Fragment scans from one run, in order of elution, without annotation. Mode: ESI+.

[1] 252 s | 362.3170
> 15 %: 102.060, 120.074, 362.318. ≤ 15 %: 88.043, 101.029, 121.073, 137.069, 160.875, 171.097, 172.972, 172.991, 185.073, 200.094, 204.874, 206.909, 224.880, 240.894, 242.929, 319.292, 321.960.

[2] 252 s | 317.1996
> 15 %: 84.926, 107.054, 161.073, 162.950, 180.963, 198.976. ≤ 15 %: 93.036, 103.025, 105.040, 121.071, 130.975, 131.065, 133.075, 136.949, 142.049, 143.061, 145.076, 147.089, 157.078, 159.093, 165.067, 173.110, 175.089, 178.919, 239.126, 240.972, 254.231, 255.236.

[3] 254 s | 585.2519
> 15 %: 295.105, 299.098, 309.120, 395.161, 481.203, 585.252. ≤ 15 %: 136.947, 195.042, 209.056, 213.058, 223.078, 224.082, 227.071, 281.087, 296.108, 311.121, 313.115, 357.260, 381.141, 385.140, 396.161, 399.156, 400.162, 482.205, 485.198, 486.206, 558.028.

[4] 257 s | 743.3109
> 15 %: 741.468, 743.316. ≤ 15 %: 125.033, 149.021, 167.120, 183.114, 191.122, 223.149, 281.040, 281.088, 299.050, 313.112, 381.149, 385.142, 413.257, 467.184, 468.188, 471.179, 485.191, 486.197, 513.336, 514.347, 553.229, 571.230, 604.585, 639.260, 664.040, 740.461.

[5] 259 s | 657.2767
> 15 %: 281.086, 381.145, 385.139, 657.273. ≤ 15 %: 195.042, 196.048, 209.057, 213.054, 282.090, 295.103, 296.108, 299.099, 300.097, 323.134, 367.127, 382.144, 386.143, 387.149, 453.169, 467.182, 468.181, 471.180, 472.188, 476.908, 553.220, 554.225, 557.217, 558.216.

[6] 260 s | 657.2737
> 15 %: 281.085, 295.102, 299.096, 367.127, 381.144, 385.140, 467.185, 471.179, 657.273. ≤ 15 %: 195.044, 203.955, 209.059, 213.054, 318.175, 339.206, 349.886, 382.141, 386.139, 453.170, 468.182, 472.174, 473.196, 553.225, 554.226, 555.223, 557.220, 558.233, 559.225.

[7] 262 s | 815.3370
> 15 %: 355.058, 815.334. ≤ 15 %: 151.015, 221.068, 281.088, 282.086, 285.003, 359.024, 367.124, 368.124, 385.140, 393.162, 453.163, 471.184, 517.165, 539.207, 557.218, 558.221, 643.262, 729.299.

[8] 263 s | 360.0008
> 15 %: 121.072, 161.107, 168.892, 222.883, 240.979, 317.188.

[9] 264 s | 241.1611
> 15 %: 84.926, 162.951, 180.961, 198.973. ≤ 15 %: 102.939, 134.950, 152.963, 164.946, 170.980, 178.947.

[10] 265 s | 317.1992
> 15 %: 81.035, 84.925, 105.039, 149.033, 162.950, 180.962. ≤ 15 %: 105.003, 107.056, 119.058, 121.072, 123.052, 128.032, 131.059, 142.052, 145.077, 152.963, 154.917, 161.073, 173.071, 175.091, 187.088, 189.108, 197.113, 198.978, 203.121, 225.144, 226.112, 240.967.

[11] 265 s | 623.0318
> 15 %: 393.964, 455.982, 475.989, 477.985, 540.004, 558.015, 623.032. ≤ 15 %: 269.925, 287.934, 289.931, 290.915, 331.943, 351.950, 353.945, 373.957, 395.957, 413.971, 415.967, 457.977, 478.984, 541.006.

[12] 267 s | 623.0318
> 15 %: 393.963, 455.983, 475.989, 477.985, 540.004, 558.015, 623.031. ≤ 15 %: 269.922, 289.929, 329.946, 331.943, 333.939, 351.951, 353.946, 373.956, 395.959, 413.970, 415.964, 457.977, 541.011.

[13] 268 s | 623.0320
> 15 %: 393.962, 413.971, 475.989, 477.985, 540.004, 558.016, 623.032. ≤ 15 %: 269.922, 287.935, 289.932, 290.915, 291.925, 331.943, 333.937, 351.951, 353.946, 373.958, 415.966, 455.983, 457.979, 478.983, 541.007.

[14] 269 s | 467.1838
> 15 %: 195.042, 209.060, 281.085, 295.102, 367.128, 381.143, 467.184. ≤ 15 %: 198.090, 207.094, 210.063, 256.134, 282.090, 296.103, 368.129, 382.148.

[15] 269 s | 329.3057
> 15 %: 137.030, 268.250, 269.252. ≤ 15 %: 81.034, 114.889, 130.971, 138.942, 159.092, 163.124, 180.915, 188.896, 211.184, 254.234, 270.256.

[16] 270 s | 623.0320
> 15 %: 393.964, 455.982, 475.990, 477.986, 540.004, 558.016, 623.032. ≤ 15 %: 125.963, 269.921, 281.085, 289.931, 290.914, 291.928, 329.949, 331.943, 351.951, 353.949, 367.127, 413.970, 415.966, 453.167, 457.977, 478.983, 539.207, 541.006.

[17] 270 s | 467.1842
> 15 %: 195.042, 209.057, 223.047, 225.027, 227.005, 228.983, 281.035, 281.087, 284.997, 295.102, 299.051, 341.010, 344.962, 359.019, 367.128, 381.142, 467.184. ≤ 15 %: 149.021, 192.961, 210.973, 226.025, 266.984, 282.089, 283.018, 296.109, 300.052, 360.019, 382.147.

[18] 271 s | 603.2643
> 15 %: 155.045, 600.268. ≤ 15 %: 68.998, 156.047, 162.952, 223.078, 241.090, 259.111, 397.175, 400.160, 410.172, 413.266, 414.174, 496.228.

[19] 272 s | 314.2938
> 15 %: 207.012, 223.045, 225.025, 226.027. ≤ 15 %: 93.037, 121.072, 208.012, 224.046, 227.008, 227.023, 266.983, 281.037, 283.017, 299.049.

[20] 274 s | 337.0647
> 15 %: 130.955, 186.007, 207.012, 222.996, 224.975, 225.024, 226.027, 227.022, 241.004, 242.989, 283.017, 299.049, 300.049, 301.046, 337.063. ≤ 15 %: 187.002, 188.950, 196.012, 196.993, 208.015, 232.007, 262.974, 266.984, 281.039, 282.037, 284.015, 300.977, 315.031.

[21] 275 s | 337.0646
> 15 %: 196.011, 222.997, 224.976, 225.026, 226.026, 227.025, 242.990, 281.035, 283.017, 299.049, 300.050, 337.064. ≤ 15 %: 166.984, 186.010, 188.949, 195.013, 204.985, 206.964, 207.015, 223.042, 241.007, 260.999, 265.004, 299.015, 300.984, 301.981, 315.028, 317.029.

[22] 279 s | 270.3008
> 15 %: 186.200, 270.301. ≤ 15 %: 102.096, 152.920, 184.183, 187.204.

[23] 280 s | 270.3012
> 15 %: 186.200, 270.301. ≤ 15 %: 102.096, 170.932, 187.204.

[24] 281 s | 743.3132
> 15 %: 281.087, 381.143, 467.179, 471.183, 743.312. ≤ 15 %: 90.945, 136.946, 181.101, 223.150, 271.111, 295.110, 300.048, 353.138, 357.138, 367.126, 371.204, 385.143, 415.022, 434.472, 468.170, 553.226, 557.220, 639.274, 640.256, 643.299, 665.216, 666.235, 741.474.

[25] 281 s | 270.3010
> 15 %: 186.200, 270.301. ≤ 15 %: 84.925, 102.097, 152.920, 158.167, 170.933, 185.188, 187.206, 188.947.

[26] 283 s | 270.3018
> 15 %: 186.200, 270.301. ≤ 15 %: 83.052, 102.095, 136.949, 150.871, 152.921, 158.166, 170.932, 184.184, 187.202, 188.944, 254.107.

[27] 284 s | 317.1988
> 15 %: 207.013, 223.045, 225.025, 226.027. ≤ 15 %: 105.039, 162.951, 180.963, 208.012, 224.049, 227.021, 283.021, 299.050, 300.054.

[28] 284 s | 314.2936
> 15 %: 207.013, 225.025. ≤ 15 %: 223.046, 226.028, 227.013, 265.005, 281.037, 283.017, 299.050.

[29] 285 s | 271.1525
> 15 %: 74.895, 102.096, 136.946, 152.921, 186.202, 187.202, 188.944. ≤ 15 %: 81.036, 100.080, 107.056, 154.915, 154.964, 158.165, 170.931, 188.907, 190.938, 209.945.

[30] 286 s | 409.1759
> 15 %: 195.043, 237.093, 281.086, 323.135, 367.126, 409.176. ≤ 15 %: 79.018, 136.948, 238.098, 282.088, 283.090, 324.138, 368.136.

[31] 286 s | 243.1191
> 15 %: 84.925, 102.939, 162.949, 180.963. ≤ 15 %: 130.974, 134.954, 147.924, 148.988, 152.965, 158.945, 168.952, 182.958, 186.907, 198.975.

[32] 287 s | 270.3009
> 15 %: 186.200, 270.301. ≤ 15 %: 74.896, 102.902, 136.948, 152.920, 154.960, 170.931, 187.201, 188.947, 230.122.

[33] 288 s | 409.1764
> 15 %: 195.042, 237.093, 281.086, 323.135, 367.128, 409.177. ≤ 15 %: 107.983, 136.946, 154.959, 162.894, 178.871, 224.921, 238.095, 263.072, 282.094, 324.140, 368.133, 371.144.

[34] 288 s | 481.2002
> 15 %: 195.042, 209.059, 223.076, 281.086, 295.102, 309.118, 395.159, 479.292, 481.201. ≤ 15 %: 224.083, 282.089, 296.103, 310.120, 367.130, 381.147, 396.163.

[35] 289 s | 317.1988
> 15 %: 207.011, 223.046, 225.024, 226.026. ≤ 15 %: 105.039, 119.055, 131.056, 133.075, 145.076, 157.077, 161.070, 162.951, 171.090, 175.127, 180.961, 185.112, 198.978, 208.011, 208.994, 227.023, 265.006, 281.039, 283.018, 299.048.

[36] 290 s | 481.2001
> 15 %: 195.042, 209.058, 223.076, 281.088, 295.102, 296.107, 309.121, 381.144, 395.162, 479.296, 481.199. ≤ 15 %: 196.044, 210.062, 224.087, 310.122, 313.866, 367.131, 396.169.

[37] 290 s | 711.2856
> 15 %: 281.085, 367.127, 453.168, 539.208, 625.248, 711.285. ≤ 15 %: 123.085, 129.034, 151.088, 165.108, 167.048, 177.106, 179.124, 183.119, 187.090, 195.043, 223.154, 224.150, 347.212, 368.129, 395.248, 409.092, 454.168, 455.183, 540.207, 626.248, 708.179, 709.172.

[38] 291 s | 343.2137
> 15 %: 343.214. ≤ 15 %: 84.928, 95.053, 98.940, 130.972, 133.073, 147.093, 188.896, 206.907, 224.921, 249.931, 252.749.

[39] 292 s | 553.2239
> 15 %: 195.042, 209.059, 281.086, 295.103, 367.127, 381.143, 467.184, 553.223. ≤ 15 %: 196.046, 210.060, 282.089, 296.106, 368.131, 382.147, 453.166, 454.175, 468.187.

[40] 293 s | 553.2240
> 15 %: 195.043, 209.060, 281.086, 295.103, 367.128, 381.143, 453.170, 467.184, 553.224. ≤ 15 %: 210.064, 282.089, 296.106, 368.128, 382.147, 468.186.

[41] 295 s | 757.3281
> 15 %: 757.326. ≤ 15 %: 183.115, 195.042, 223.147, 281.082, 295.102, 299.096, 309.120, 313.118, 367.123, 381.148, 385.138, 386.134, 395.160, 399.156, 453.167, 467.183, 471.182, 481.203, 485.191, 553.220, 553.309, 557.226, 567.241, 568.243, 653.280, 654.285, 657.280.

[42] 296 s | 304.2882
> 15 %: 91.021, 212.218, 213.223, 304.287. ≤ 15 %: 84.927, 119.055, 147.088, 164.989, 168.951, 203.163.

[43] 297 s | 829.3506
> 15 %: 829.352. ≤ 15 %: 195.043, 213.052, 281.086, 282.090, 295.103, 299.104, 367.130, 368.129, 381.144, 382.148, 385.141, 386.143, 453.166, 467.185, 468.192, 471.183, 553.222, 554.232, 557.220, 558.223, 639.271, 640.275, 641.278, 643.263, 644.259, 725.301, 729.300.

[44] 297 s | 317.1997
> 15 %: 161.073, 162.949, 180.963, 207.012, 225.026, 226.023, 299.050. ≤ 15 %: 84.927, 105.037, 119.057, 131.057, 133.072, 135.054, 142.052, 145.077, 159.092, 173.073, 173.110, 183.095, 197.112, 198.973, 223.046, 227.006, 227.020, 241.137, 281.038, 283.026, 284.025.

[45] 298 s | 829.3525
> 15 %: 467.183, 829.352. ≤ 15 %: 145.072, 195.044, 209.057, 218.907, 280.910, 281.087, 295.103, 299.098, 367.133, 369.126, 381.142, 385.137, 453.173, 471.179, 553.226, 554.231, 554.323, 557.212, 639.261, 643.267, 725.300, 726.306, 729.299, 747.013, 827.438, 827.513.

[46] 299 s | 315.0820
> 15 %: 207.013, 223.044, 225.025, 226.027, 265.005, 266.985, 281.039, 283.017, 299.049, 300.050. ≤ 15 %: 73.011, 105.041, 109.037, 121.074, 131.057, 133.074, 157.076, 197.111, 208.014, 227.009, 248.974, 267.991, 268.980, 282.037, 284.019, 285.007, 301.044, 313.219.

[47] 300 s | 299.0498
> 15 %: 73.009, 162.950, 180.963, 225.025, 248.974, 265.005, 266.005, 266.984, 267.985, 268.980, 281.038, 283.017, 284.019, 285.015, 299.048. ≤ 15 %: 84.927, 119.053, 134.952, 190.978, 198.972, 199.130, 207.015, 226.025, 227.006, 228.984, 236.967, 250.970, 282.034.

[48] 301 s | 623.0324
> 15 %: 393.963, 455.983, 475.990, 477.986, 540.004, 558.015, 623.032. ≤ 15 %: 269.922, 289.931, 290.913, 331.943, 351.950, 353.948, 395.957, 413.970, 415.967, 457.980, 541.007.

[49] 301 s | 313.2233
> 15 %: 223.046, 225.025, 299.050, 313.224. ≤ 15 %: 84.926, 97.068, 107.054, 130.975, 136.949, 137.071, 153.105, 154.914, 162.957, 170.934, 172.933, 172.972, 192.926, 193.082, 207.014, 224.049, 226.019, 227.008, 265.001, 281.038, 283.017, 284.015, 302.949, 311.147.

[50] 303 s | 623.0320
> 15 %: 393.964, 455.983, 475.989, 477.985, 540.004, 558.015, 623.031. ≤ 15 %: 269.922, 289.930, 291.927, 331.943, 333.940, 351.951, 353.946, 373.956, 413.971, 415.967, 457.979, 478.983, 541.005.

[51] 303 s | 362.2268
> 15 %: 107.981, 362.228. ≤ 15 %: 97.069, 135.091, 136.897, 164.032, 198.976, 199.129, 204.867, 214.888, 222.878, 230.907, 323.184.

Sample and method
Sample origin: Rivulariaceae (cyanobacteria)
Mass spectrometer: maXis
Method: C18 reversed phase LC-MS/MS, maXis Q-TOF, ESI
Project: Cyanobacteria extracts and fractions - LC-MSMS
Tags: Rivulariaceae, Cyanobacteria
Accession: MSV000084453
